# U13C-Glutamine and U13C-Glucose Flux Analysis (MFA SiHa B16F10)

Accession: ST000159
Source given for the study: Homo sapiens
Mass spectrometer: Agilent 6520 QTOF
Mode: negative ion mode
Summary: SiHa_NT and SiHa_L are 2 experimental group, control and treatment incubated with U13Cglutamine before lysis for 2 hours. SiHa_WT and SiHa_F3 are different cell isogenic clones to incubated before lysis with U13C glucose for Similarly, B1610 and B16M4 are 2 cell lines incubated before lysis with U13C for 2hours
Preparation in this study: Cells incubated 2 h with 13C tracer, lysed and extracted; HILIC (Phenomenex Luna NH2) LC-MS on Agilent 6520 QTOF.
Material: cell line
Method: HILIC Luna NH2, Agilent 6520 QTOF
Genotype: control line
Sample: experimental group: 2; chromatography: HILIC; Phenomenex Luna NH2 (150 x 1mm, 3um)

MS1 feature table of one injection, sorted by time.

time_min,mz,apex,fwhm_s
5.29,208.072,1.8e3,8
5.29,355.136,1.7e3,27
5.29,399.115,1.3e3,40
5.29,100.039,1.2e3,46
5.30,407.166,3.2e3,23
5.30,142.066,2.4e3,33
5.30,558.241,1.4e3,33
5.30,361.009,1.3e3,63
5.32,481.077,2.9e3,30
5.32,533.186,2.2e3,24
5.32,299.072,2.1e3,37
5.32,336.119,1.9e3,32
5.32,445.134,1.7e3,23
5.34,329.112,3.1e3,19
5.34,243.076,1.3e3,9
5.35,283.030,2.7e3,56
5.35,501.206,1.3e3,10
5.37,374.129,3.6e3,34
5.37,464.200,1.3e3,13
5.37,489.185,1.2e3,6
5.39,287.102,1.7e3,58
5.39,159.096,1.4e3,32
5.39,282.039,1.3e3,34
5.40,386.157,3.0e3,46
5.40,567.225,1.8e3,42
5.40,241.038,1.4e3,20
5.42,230.137,3.4e3,30
5.42,290.102,1.3e3,5
5.44,391.140,2.2e3,8
5.44,824.579,1.7e3,53
5.44,330.105,1.5e3,21
5.44,814.341,1.3e3,35
5.45,360.117,3.4e3,46
5.45,406.146,2.9e3,7
5.45,299.068,2.1e3,6
5.47,331.113,1.1e3,13
5.49,599.313,2.1e3,11
5.49,322.009,2.0e3,48
5.49,396.087,1.2e3,20
5.52,342.149,1.9e3,10
5.54,468.150,1.3e3,20
5.54,478.147,1.3e3,22
5.55,850.591,1.8e3,64
5.55,726.524,1.4e3,55
5.57,225.066,3.5e3,42
5.59,359.119,3.5e3,40
5.59,416.146,2.9e3,56
5.59,125.023,1.4e3,42
5.60,329.108,3.1e3,20
5.60,599.316,2.3e3,49
5.60,391.135,1.7e3,6
5.60,230.047,1.4e3,28
5.60,501.207,1.2e3,12
5.64,408.158,2.4e3,44
5.64,432.143,1.2e3,16
5.65,289.097,2.6e3,11
5.65,600.316,1.2e3,42
5.67,350.090,1.5e3,20
5.67,342.142,1.5e3,12
5.67,146.081,1.3e3,58
5.69,826.593,2.5e3,64
5.69,294.117,1.5e3,19
5.72,239.022,2.8e3,46
5.72,376.164,1.6e3,20
5.74,289.057,2.8e3,13
5.74,662.252,2.1e3,57
5.74,804.575,1.9e3,43
5.74,292.073,1.3e3,19
5.75,157.085,1.3e3,20
5.77,329.103,2.2e3,16
5.77,436.160,1.7e3,40
5.80,294.114,1.5e3,19
5.82,243.081,2.0e3,28
5.82,408.159,2.0e3,16
5.82,201.038,1.9e3,40
5.84,331.266,1.2e3,30
5.84,268.102,1.2e3,11
5.85,174.058,2.4e3,22
5.85,141.017,2.1e3,116
5.85,430.065,1.6e3,10
5.87,853.609,1.7e3,51
5.89,352.144,1.8e3,20
5.89,285.046,1.6e3,8
5.89,386.154,1.4e3,25
5.89,807.581,1.3e3,36
5.89,374.154,1.2e3,8
5.89,855.607,1.2e3,16
5.90,232.924,2.0e3,33
5.90,292.076,1.3e3,35
5.92,344.126,2.9e3,12
5.92,752.538,2.4e3,63
5.92,174.056,2.3e3,51
5.94,372.117,2.1e3,6
5.94,830.595,1.3e3,58
5.95,268.107,1.1e3,5
5.97,182.048,2.4e3,22
5.97,235.181,1.2e3,31
5.99,256.095,2.0e3,6
5.99,350.147,1.7e3,19
5.99,855.612,1.3e3,28
6.00,171.102,3.2e3,11
6.00,372.110,2.1e3,11
6.00,331.120,1.5e3,34
6.00,156.943,1.3e3,10
6.00,869.593,1.2e3,61
6.02,248.972,3.6e3,198
6.02,352.140,1.9e3,8
6.02,131.077,1.2e3,11
6.04,182.046,1.9e3,16
6.04,197.022,1.8e3,27
6.04,230.136,1.3e3,5
6.04,468.161,1.2e3,7
6.05,432.146,2.0e3,33
6.05,328.115,1.9e3,9
6.07,852.607,2.7e3,45
6.07,854.600,1.8e3,43
6.07,465.164,1.6e3,8
6.09,774.545,3.5e3,54
6.09,292.073,1.7e3,33
6.09,481.077,1.3e3,22
6.10,431.120,1.3e3,9
6.12,268.102,1.6e3,10
6.14,291.108,1.3e3,34
6.15,777.563,1.7e3,61
6.17,345.135,3.1e3,29
6.17,242.174,2.0e3,24
6.17,118.042,1.8e3,78
6.17,171.135,1.6e3,26
6.19,289.065,3.1e3,11
6.19,387.164,1.8e3,12
6.19,217.031,1.7e3,26
6.19,204.083,1.5e3,7
6.20,174.015,3.2e3,76
6.20,375.144,1.2e3,37
6.22,263.020,2.0e3,8
6.22,171.101,1.7e3,53
6.22,225.075,1.4e3,19
6.22,265.147,1.3e3,41
6.22,428.110,1.3e3,57
6.24,285.046,1.8e3,16
6.24,514.282,1.4e3,19
6.25,275.106,1.9e3,155
6.25,233.088,1.3e3,7
6.25,259.107,1.3e3,33
6.25,635.208,1.1e3,22
6.27,211.077,2.2e3,26
6.27,182.047,2.0e3,35
6.27,263.023,1.8e3,23
6.27,168.043,1.3e3,71
6.29,334.136,2.4e3,33
6.29,502.200,1.2e3,21
6.30,432.145,2.3e3,39
6.30,465.162,1.7e3,9
6.30,389.307,1.5e3,33
6.30,502.205,1.3e3,9
6.32,289.058,3.2e3,130
6.32,256.095,2.6e3,79
6.32,352.144,2.4e3,25
6.34,373.157,1.7e3,7
6.34,375.132,1.3e3,6
6.34,386.158,1.2e3,33
6.35,223.050,2.5e3,40
6.35,258.921,1.7e3,93
6.35,197.020,1.6e3,29
6.35,375.137,1.3e3,11
6.37,442.173,1.6e3,7
6.37,253.020,1.2e3,60
6.39,321.108,2.8e3,76
6.39,355.094,1.8e3,43
6.39,120.037,1.2e3,40
6.39,885.553,1.2e3,41
6.40,378.147,1.5e3,19
6.40,157.086,1.3e3,31
6.42,173.956,3.0e3,162
6.42,373.060,2.2e3,31
6.42,378.152,1.6e3,25
6.42,387.163,1.5e3,10
6.42,331.124,1.4e3,40
6.44,345.131,3.5e3,8
6.45,430.061,2.1e3,71
6.45,249.035,1.8e3,27
6.45,404.137,1.3e3,19
6.47,388.128,2.0e3,40
6.47,443.132,1.8e3,43
6.47,325.033,1.8e3,37
6.47,372.142,1.7e3,19
6.47,373.151,1.6e3,7
6.49,448.305,3.3e3,29
6.49,229.129,2.6e3,12
6.49,335.137,2.5e3,36
6.49,155.946,1.7e3,64
6.49,445.201,1.3e3,60
6.50,442.178,2.0e3,7
6.52,352.141,2.5e3,40
6.52,796.580,1.4e3,31
6.54,247.042,3.5e3,53
6.54,173.092,3.0e3,82
6.54,413.168,2.7e3,98
6.54,449.308,1.4e3,42
6.55,793.572,2.3e3,52
6.55,791.544,1.7e3,45
6.55,367.241,1.7e3,37
6.57,348.153,2.9e3,59
6.57,795.576,2.4e3,48
6.57,336.897,1.7e3,152
6.57,736.529,1.6e3,61
6.57,331.266,1.4e3,141
6.59,335.138,2.8e3,51
6.59,156.945,1.6e3,89
6.60,117.059,1.1e3,7
6.62,827.604,1.4e3,131
6.62,320.129,1.3e3,44
6.64,292.077,1.4e3,13
6.65,177.041,2.3e3,109
6.65,285.046,1.8e3,36
6.65,242.171,1.5e3,14
6.65,292.074,1.3e3,17
6.65,186.973,1.2e3,78
6.67,174.955,2.2e3,160
6.67,197.020,1.7e3,28
6.67,249.032,1.6e3,7
6.67,797.574,1.3e3,49
6.67,435.155,1.2e3,24
6.69,232.923,3.1e3,85
6.69,165.057,2.5e3,7
6.69,302.100,1.2e3,24
6.70,790.541,3.1e3,49
6.70,253.020,1.4e3,21
6.70,171.133,1.2e3,15
6.70,355.150,1.1e3,19
6.72,291.111,1.3e3,10
6.74,796.575,1.5e3,11
6.75,174.056,1.7e3,29
6.77,794.560,2.6e3,55
6.77,165.060,1.7e3,12
6.77,239.074,1.3e3,16
6.79,824.599,2.5e3,52
6.79,115.073,1.3e3,23
6.80,345.131,2.6e3,6
6.80,828.614,1.3e3,43
6.82,451.161,1.3e3,65
6.84,292.891,2.4e3,88
6.84,389.307,1.5e3,57
6.84,117.059,1.2e3,14
6.84,576.491,1.2e3,46
6.85,823.594,3.6e3,56
6.85,272.101,1.7e3,93
6.85,286.099,1.6e3,90
6.85,171.136,1.5e3,21
6.85,253.022,1.3e3,8
6.85,829.620,1.2e3,39
6.87,578.498,1.3e3,47
6.90,600.235,1.6e3,39
6.92,345.121,1.9e3,8
6.92,223.053,1.4e3,7
6.95,465.171,3.2e3,84
6.97,157.121,1.9e3,71
6.97,825.605,1.7e3,52
6.97,120.039,1.5e3,29
6.99,599.231,3.0e3,73
7.02,582.510,1.7e3,41
7.02,466.173,1.2e3,47
7.02,620.437,1.2e3,43
7.02,212.077,1.1e3,14
7.04,291.102,1.5e3,15
7.04,348.150,1.1e3,16
7.05,536.503,3.4e3,38
7.05,575.483,1.2e3,45
7.07,596.524,3.6e3,34
7.07,572.177,1.4e3,32
7.07,791.324,1.2e3,23
7.07,580.505,1.2e3,43
7.09,352.076,2.2e3,17
7.09,441.152,1.6e3,19
7.09,238.024,1.1e3,58
7.10,147.063,2.4e3,26
7.10,285.045,1.5e3,8
7.12,235.180,1.7e3,76
7.12,808.521,1.6e3,46
7.12,421.075,1.5e3,5
7.12,537.507,1.4e3,34
7.15,939.643,3.0e3,41
7.15,171.003,2.2e3,18
7.15,556.203,1.8e3,35
7.17,160.043,1.6e3,88
7.19,616.429,3.5e3,47
7.19,164.067,2.9e3,33
7.19,218.021,2.7e3,67
7.19,190.052,2.2e3,104
7.19,640.224,1.7e3,27
7.20,93.034,1.8e3,75
7.20,533.221,1.8e3,27
7.22,211.076,3.5e3,102
7.22,438.171,3.0e3,38
7.22,717.526,1.9e3,48
7.22,242.173,1.6e3,37
7.22,158.079,1.3e3,14
7.22,345.106,1.2e3,11
7.24,360.127,2.2e3,59
7.24,940.647,1.9e3,38
7.24,622.445,1.5e3,46
7.25,117.055,1.5e3,30
7.25,295.997,1.3e3,11
7.27,291.099,1.4e3,5
7.27,600.233,1.3e3,37
7.27,367.151,1.2e3,37
7.29,744.546,1.2e3,79
7.30,421.077,1.6e3,49
7.34,292.889,1.9e3,53
7.34,745.549,1.2e3,54
7.34,784.508,1.1e3,11
7.35,317.121,1.4e3,22
7.35,345.092,1.2e3,15
7.37,942.654,1.6e3,35
7.39,844.604,3.3e3,74
7.40,407.154,2.2e3,62
7.44,278.043,1.3e3,30
7.49,846.599,1.7e3,74
7.49,479.172,1.3e3,74
7.49,120.039,1.3e3,44
7.50,147.059,1.5e3,6
7.50,291.099,1.4e3,20
7.50,253.018,1.2e3,50
7.52,177.038,2.4e3,95
7.52,848.612,1.1e3,53
7.54,845.607,2.2e3,65
7.54,177.041,2.2e3,8
7.54,393.139,2.1e3,67
7.55,208.070,2.8e3,191
7.55,361.138,1.8e3,37
7.55,209.067,1.4e3,103
7.55,229.093,1.2e3,15
7.57,381.108,3.1e3,36
7.57,847.611,2.2e3,79
7.57,435.072,2.0e3,67
7.57,806.987,1.6e3,208
7.57,147.064,1.5e3,6
7.57,358.001,1.2e3,62
7.57,265.146,1.2e3,30
7.59,758.498,1.5e3,31
7.60,743.541,2.6e3,64
7.60,285.044,1.6e3,44
7.60,117.056,1.3e3,23
7.60,171.001,1.2e3,26
7.62,769.548,1.2e3,66
7.65,147.062,1.5e3,28
7.65,813.536,1.5e3,7
7.67,840.557,2.0e3,61
7.67,121.027,1.3e3,64
7.69,465.167,2.2e3,27
7.69,155.945,1.6e3,102
7.70,276.055,2.3e3,66
7.70,295.999,1.5e3,74
7.70,292.886,1.5e3,29
7.74,775.546,1.3e3,29
7.75,433.072,2.2e3,81
7.77,290.987,1.8e3,26
7.77,392.288,1.2e3,24
7.79,487.077,2.4e3,54
7.79,258.919,1.9e3,45
7.79,784.516,1.1e3,45
7.80,372.152,1.5e3,28
7.82,265.000,1.4e3,35
7.82,368.980,1.2e3,36
7.84,841.561,1.5e3,48
7.85,134.058,2.7e3,69
7.85,485.080,2.1e3,50
7.85,280.023,1.8e3,15
7.85,272.097,1.2e3,17
7.87,497.202,2.2e3,55
7.89,343.036,2.8e3,38
7.89,168.075,1.5e3,32
7.90,78.917,2.3e3,39
7.90,292.986,2.0e3,34
7.90,266.999,1.3e3,24
7.94,272.098,1.2e3,33
7.94,334.138,1.2e3,14
7.95,275.101,1.8e3,14
7.95,389.035,1.4e3,46
7.97,80.915,2.2e3,43
7.97,141.014,1.5e3,52
7.97,407.154,1.3e3,13
8.02,343.039,2.4e3,9
8.02,291.095,1.2e3,10
8.04,232.921,1.7e3,26
8.04,194.900,1.2e3,11
8.07,271.001,2.5e3,58
8.09,372.151,1.7e3,31
8.09,764.527,1.5e3,48
8.09,465.168,1.5e3,18
8.10,125.002,2.6e3,23
8.10,275.092,2.1e3,4
8.10,337.077,2.0e3,24
8.10,790.542,1.7e3,39
8.10,147.059,1.2e3,8
8.12,472.199,1.2e3,8
8.12,319.126,1.2e3,9
8.14,286.096,1.8e3,57
8.14,262.063,1.3e3,7
8.15,292.013,2.1e3,28
